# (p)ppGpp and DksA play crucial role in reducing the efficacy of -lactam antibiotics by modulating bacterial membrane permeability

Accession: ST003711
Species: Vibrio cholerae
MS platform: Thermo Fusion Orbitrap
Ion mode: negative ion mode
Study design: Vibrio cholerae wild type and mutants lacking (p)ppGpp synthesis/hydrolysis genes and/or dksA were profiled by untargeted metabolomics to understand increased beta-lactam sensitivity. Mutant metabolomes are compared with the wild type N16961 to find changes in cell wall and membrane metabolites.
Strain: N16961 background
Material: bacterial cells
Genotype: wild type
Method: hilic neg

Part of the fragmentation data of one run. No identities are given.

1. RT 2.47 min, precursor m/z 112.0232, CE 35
```text
	66.2483 <80>
	69.0641 <73>
	70.8603 <81>
	72.5419 <88>
	89.7775 <80>
	112.0229 <100>
```

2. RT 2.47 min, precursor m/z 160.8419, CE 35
```text
	59.0135 <21>
	71.0134 <17>
	72.0263 <14>
	78.0730 <13>
	149.9819 <16>
	149.9907 <16>
	150.0089 <17>
	160.8414 <100>
```

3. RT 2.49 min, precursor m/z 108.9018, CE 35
```text
	63.9456 <98>
	71.4136 <84>
	72.3864 <82>
	77.7314 <90>
	79.3126 <88>
	91.2683 <81>
	96.5140 <100>
	98.3772 <79>
	105.3702 <90>
```

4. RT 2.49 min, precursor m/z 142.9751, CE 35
```text
	59.0135 <100>
```

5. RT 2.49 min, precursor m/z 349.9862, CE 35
```text
	89.0239 <5>
	111.0196 <100>
	112.0229 <33>
	155.0093 <35>
	156.0128 <18>
```

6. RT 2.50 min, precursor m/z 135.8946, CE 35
```text
	61.9880 <5>
	65.0142 <28>
	66.0094 <9>
	92.0251 <100>
	93.0285 <10>
	135.8944 <10>
```

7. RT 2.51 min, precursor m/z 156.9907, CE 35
```text
	59.0135 <100>
```

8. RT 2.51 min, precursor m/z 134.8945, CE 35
```text
	65.0142 <24>
	66.0094 <7>
	92.0251 <100>
	99.9254 <11>
	134.8942 <26>
```

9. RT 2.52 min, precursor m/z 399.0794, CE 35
```text
	111.0196 <100>
	155.0094 <51>
```

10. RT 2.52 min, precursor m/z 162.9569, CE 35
```text
	89.0240 <100>
```

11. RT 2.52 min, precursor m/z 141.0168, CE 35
```text
	59.0135 <100>
```

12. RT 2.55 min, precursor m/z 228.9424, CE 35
```text
	54.0739 <7>
	71.9271 <8>
	111.0196 <100>
	147.1204 <10>
	199.1989 <10>
```

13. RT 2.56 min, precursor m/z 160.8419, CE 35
```text
	59.0135 <38>
	63.0573 <15>
	87.0084 <39>
	94.9378 <18>
	116.9280 <32>
	125.0956 <17>
	160.8417 <100>
```

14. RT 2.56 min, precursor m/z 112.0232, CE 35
```text
	53.8107 <85>
	63.0349 <100>
	66.1280 <98>
	69.3372 <93>
	99.1442 <86>
```

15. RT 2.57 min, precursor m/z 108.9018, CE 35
```text
	57.4820 <81>
	65.3941 <82>
	67.7388 <74>
	80.8001 <97>
	88.0696 <98>
	90.5666 <100>
	92.5223 <89>
	94.3976 <84>
```

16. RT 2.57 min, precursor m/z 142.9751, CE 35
```text
	59.0135 <100>
```

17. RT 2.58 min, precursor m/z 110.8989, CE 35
```text
	52.0415 <93>
	70.0168 <86>
	108.9856 <100>
```

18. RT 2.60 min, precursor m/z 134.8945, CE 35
```text
	65.0142 <24>
	66.0094 <9>
	92.0250 <100>
	99.9254 <9>
	134.8942 <19>
```

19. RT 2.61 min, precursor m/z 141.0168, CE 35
```text
	59.0135 <100>
```

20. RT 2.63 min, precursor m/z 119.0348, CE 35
```text
	59.0135 <100>
```

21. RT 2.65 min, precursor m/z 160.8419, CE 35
```text
	59.0133 <47>
	71.0134 <21>
	87.0082 <37>
	116.9280 <37>
	160.8418 <100>
```

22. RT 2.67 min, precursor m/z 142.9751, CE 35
```text
	59.0135 <100>
```

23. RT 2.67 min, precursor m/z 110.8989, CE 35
```text
	50.0802 <84>
	61.7155 <100>
```

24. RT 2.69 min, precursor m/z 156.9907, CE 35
```text
	59.0135 <100>
```

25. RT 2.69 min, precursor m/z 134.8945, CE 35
```text
	65.0142 <26>
	66.0094 <9>
	92.0251 <100>
	99.9254 <9>
	134.8942 <20>
```

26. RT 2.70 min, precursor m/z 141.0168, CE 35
```text
	59.0135 <100>
```

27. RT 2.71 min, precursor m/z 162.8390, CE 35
```text
	61.9877 <32>
	66.0459 <22>
	68.9653 <20>
	69.8871 <23>
	89.0237 <81>
	149.9775 <22>
	149.9998 <41>
	150.0219 <23>
	162.8386 <100>
```

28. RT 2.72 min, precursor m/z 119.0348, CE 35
```text
	59.0135 <100>
```

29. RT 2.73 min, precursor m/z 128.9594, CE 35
```text
	76.9135 <100>
	100.0150 <90>
	118.1495 <86>
```

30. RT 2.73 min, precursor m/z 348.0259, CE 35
```text
	65.9505 <4>
	73.9958 <4>
	89.0240 <53>
	114.9474 <5>
	232.0825 <5>
	274.0929 <100>
```

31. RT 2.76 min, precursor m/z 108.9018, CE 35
```text
	50.7420 <65>
	59.7559 <67>
	59.9238 <66>
	69.5628 <76>
	100.0746 <71>
	108.9016 <100>
```

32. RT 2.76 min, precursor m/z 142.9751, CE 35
```text
	59.0135 <100>
```

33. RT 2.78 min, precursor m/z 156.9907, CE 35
```text
	59.0135 <100>
```

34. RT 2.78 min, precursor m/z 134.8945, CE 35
```text
	65.0142 <25>
	66.0094 <10>
	92.0250 <100>
	99.9254 <19>
	134.8942 <54>
```

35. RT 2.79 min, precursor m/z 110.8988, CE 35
```text
	52.2290 <83>
	56.5343 <86>
	76.1138 <100>
	86.6101 <87>
	97.7496 <92>
```

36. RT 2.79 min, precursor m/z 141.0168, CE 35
```text
	59.0135 <100>
```

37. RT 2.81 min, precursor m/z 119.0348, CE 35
```text
	59.0135 <100>
```

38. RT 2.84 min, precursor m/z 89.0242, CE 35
```text
	53.9708 <5>
	59.0135 <45>
	60.0590 <5>
	65.9847 <6>
	89.0240 <100>
```

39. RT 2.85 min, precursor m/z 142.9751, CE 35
```text
	59.0135 <100>
```

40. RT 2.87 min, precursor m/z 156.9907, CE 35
```text
	59.0135 <100>
```

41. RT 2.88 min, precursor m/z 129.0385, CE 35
```text
	51.9968 <21>
	58.9733 <24>
	61.9877 <22>
	121.0404 <23>
	129.0379 <100>
```

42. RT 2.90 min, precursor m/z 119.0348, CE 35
```text
	59.0135 <100>
```

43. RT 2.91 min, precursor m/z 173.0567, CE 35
```text
	72.8913 <40>
	89.0239 <64>
	96.9795 <43>
	111.0754 <42>
	111.0810 <100>
	111.9461 <40>
```

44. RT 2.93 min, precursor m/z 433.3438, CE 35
```text
	59.0135 <24>
	374.2443 <100>
```

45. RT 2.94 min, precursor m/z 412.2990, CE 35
```text
	59.0134 <90>
	72.9929 <94>
	88.0103 <76>
	105.0227 <90>
	131.0822 <100>
	242.8166 <91>
	255.0878 <91>
	380.6724 <79>
	383.1762 <85>
```

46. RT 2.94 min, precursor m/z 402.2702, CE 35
```text
	59.0134 <97>
	60.9928 <30>
	61.9879 <100>
	63.0958 <27>
	87.1076 <23>
	101.9180 <24>
	378.2991 <23>
```

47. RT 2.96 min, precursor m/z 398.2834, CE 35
```text
	59.0135 <100>
```

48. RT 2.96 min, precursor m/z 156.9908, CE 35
```text
	59.0135 <100>
```

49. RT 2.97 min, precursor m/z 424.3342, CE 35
```text
	59.0135 <100>
	60.0168 <16>
	60.9928 <9>
	61.0177 <10>
```

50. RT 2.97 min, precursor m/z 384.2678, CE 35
```text
	70.8806 <82>
	92.9904 <73>
	94.9191 <85>
	118.0504 <87>
	176.9835 <100>
	361.3789 <94>
```

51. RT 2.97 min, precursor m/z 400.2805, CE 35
```text
	59.0135 <100>
	60.9928 <7>
	61.9880 <8>
```

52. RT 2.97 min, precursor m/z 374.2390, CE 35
```text
	59.0135 <40>
	92.1007 <8>
	140.9852 <9>
	240.9992 <6>
	358.1053 <7>
	374.2439 <100>
```

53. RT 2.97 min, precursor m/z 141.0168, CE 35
```text
	59.0135 <100>
```

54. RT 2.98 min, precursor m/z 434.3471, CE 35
```text
	59.0133 <8>
	255.0881 <22>
	374.2443 <100>
	375.2470 <12>
```

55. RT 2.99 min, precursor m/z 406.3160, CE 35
```text
	59.0135 <100>
	108.9016 <23>
	127.9419 <15>
	153.1823 <15>
	174.0652 <14>
	186.0527 <16>
	188.9145 <15>
	229.0367 <14>
	266.1843 <16>
```

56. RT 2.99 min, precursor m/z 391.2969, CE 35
```text
	59.0134 <100>
	67.0700 <25>
	82.1065 <31>
	82.9742 <25>
	101.9984 <28>
	113.9550 <32>
	203.7687 <25>
	245.7534 <33>
	377.0482 <35>
```

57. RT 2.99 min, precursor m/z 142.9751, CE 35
```text
	59.0135 <100>
```

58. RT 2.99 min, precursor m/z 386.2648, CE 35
```text
	59.0134 <90>
	65.0064 <46>
	67.0635 <42>
	200.1348 <49>
	237.0906 <100>
	283.0179 <46>
	288.2991 <41>
	305.7658 <40>
	338.2614 <44>
	372.9538 <53>
```

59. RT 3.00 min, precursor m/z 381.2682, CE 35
```text
	56.0215 <88>
	74.0451 <87>
	146.1016 <100>
	179.1059 <88>
```

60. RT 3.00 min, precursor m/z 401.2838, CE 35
```text
	59.0135 <100>
	60.9927 <12>
	61.9881 <56>
	146.0632 <14>
	165.9794 <12>
	224.2088 <13>
	318.3169 <12>
	362.0947 <14>
```

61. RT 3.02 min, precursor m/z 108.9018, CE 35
```text
	53.1031 <100>
	79.4904 <86>
	97.7394 <97>
```

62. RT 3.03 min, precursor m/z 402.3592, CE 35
```text
	52.8993 <11>
	53.3602 <8>
	55.7134 <8>
	59.0135 <100>
	63.1446 <9>
	63.2243 <10>
	67.7349 <9>
	80.4160 <11>
	84.3377 <10>
	122.8149 <10>
	150.0218 <9>
	222.5454 <11>
```

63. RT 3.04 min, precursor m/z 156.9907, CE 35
```text
	59.0135 <100>
```
